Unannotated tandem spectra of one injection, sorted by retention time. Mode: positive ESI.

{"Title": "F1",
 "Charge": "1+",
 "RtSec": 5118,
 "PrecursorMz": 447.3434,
 "msms": [[85.103,10],[99.071,15],[141.105,54],[149.064,5],[289.131,100],[307.209,28],[431.269,7]]}

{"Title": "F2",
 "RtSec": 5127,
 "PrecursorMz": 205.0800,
 "msms": [[91.098,15],[121.034,9],[123.137,10],[134.915,11],[145.089,16],[145.943,11],[146.983,12],[149.062,100],[163.964,12],[176.200,10],[177.207,18],[187.151,62],[188.131,28],[201.180,12]]}

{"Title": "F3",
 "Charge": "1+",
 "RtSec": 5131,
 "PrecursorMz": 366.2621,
 "msms": [[208.205,8],[266.157,8],[279.202,12],[306.069,32],[308.140,10],[309.267,10],[321.354,9],[322.235,8],[323.261,10],[330.276,11],[331.303,8],[338.300,7],[348.391,100],[349.337,55]]}

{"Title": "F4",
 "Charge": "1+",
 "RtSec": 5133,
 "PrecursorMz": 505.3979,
 "msms": [[283.135,11],[417.411,6],[421.168,7],[428.470,6],[443.489,8],[445.263,20],[447.458,6],[460.538,11],[461.406,10],[469.503,9],[487.480,100],[488.560,14],[489.418,6],[496.967,26]]}

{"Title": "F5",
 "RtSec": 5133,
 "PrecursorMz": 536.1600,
 "msms": [[149.044,40],[167.055,12],[221.083,9],[223.063,9],[239.094,7],[281.050,55],[299.061,100],[341.016,8],[344.975,13],[359.027,16],[415.035,55],[417.856,11],[476.868,23],[503.105,8]]}

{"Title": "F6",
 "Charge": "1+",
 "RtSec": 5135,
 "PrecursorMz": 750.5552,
 "msms": [[364.328,44],[387.193,37],[390.475,18],[392.404,21],[626.807,30],[653.019,18],[660.143,22],[665.377,16],[690.799,53],[692.894,21],[715.030,14],[715.783,14],[732.655,100],[733.680,34]]}

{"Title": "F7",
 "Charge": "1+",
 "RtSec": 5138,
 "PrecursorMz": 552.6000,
 "msms": [[296.318,50],[297.337,10],[313.290,7],[492.429,10],[496.409,25],[534.641,100],[535.594,73]]}

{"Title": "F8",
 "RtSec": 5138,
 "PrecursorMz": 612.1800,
 "msms": [[149.044,15],[221.083,23],[223.080,10],[239.094,13],[285.009,15],[287.006,11],[299.061,14],[300.060,7],[301.058,13],[355.069,56],[356.069,40],[357.066,100],[402.982,8],[417.033,13]]}

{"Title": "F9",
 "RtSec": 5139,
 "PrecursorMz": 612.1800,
 "msms": [[281.063,5],[283.079,4],[355.092,51],[356.101,39],[357.115,100],[373.111,7],[579.267,8],[593.862,7],[594.574,9],[595.407,12]]}

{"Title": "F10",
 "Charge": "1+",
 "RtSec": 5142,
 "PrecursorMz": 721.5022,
 "msms": [[106.893,6],[109.101,5],[137.041,4],[166.830,5],[176.929,5],[184.072,100],[185.076,8],[186.792,5],[197.081,5],[220.044,4],[291.232,5],[329.670,5],[643.742,5],[663.792,5]]}

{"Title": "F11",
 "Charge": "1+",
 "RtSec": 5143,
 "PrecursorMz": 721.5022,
 "msms": [[184.131,9],[477.533,9],[517.556,9],[575.602,9],[595.540,18],[660.905,11],[661.763,28],[663.151,13],[663.823,10],[685.653,28],[696.057,9],[702.613,30],[703.767,100],[704.696,27]]}

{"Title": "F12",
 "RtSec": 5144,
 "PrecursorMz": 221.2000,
 "msms": [[121.066,6],[133.165,10],[137.088,8],[147.034,5],[150.163,5],[161.107,32],[163.160,24],[164.046,13],[165.122,40],[179.188,21],[189.202,5],[193.139,14],[203.246,100],[204.103,15]]}

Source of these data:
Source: Homo sapiens
MS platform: LTQ Orbitrap Velos
This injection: time: 36 h; method: lipidomics LC-MS/MS, HSST3 column, positive mode; material: primary lung fibroblasts; treatment: icMERS-CoV infection
Study: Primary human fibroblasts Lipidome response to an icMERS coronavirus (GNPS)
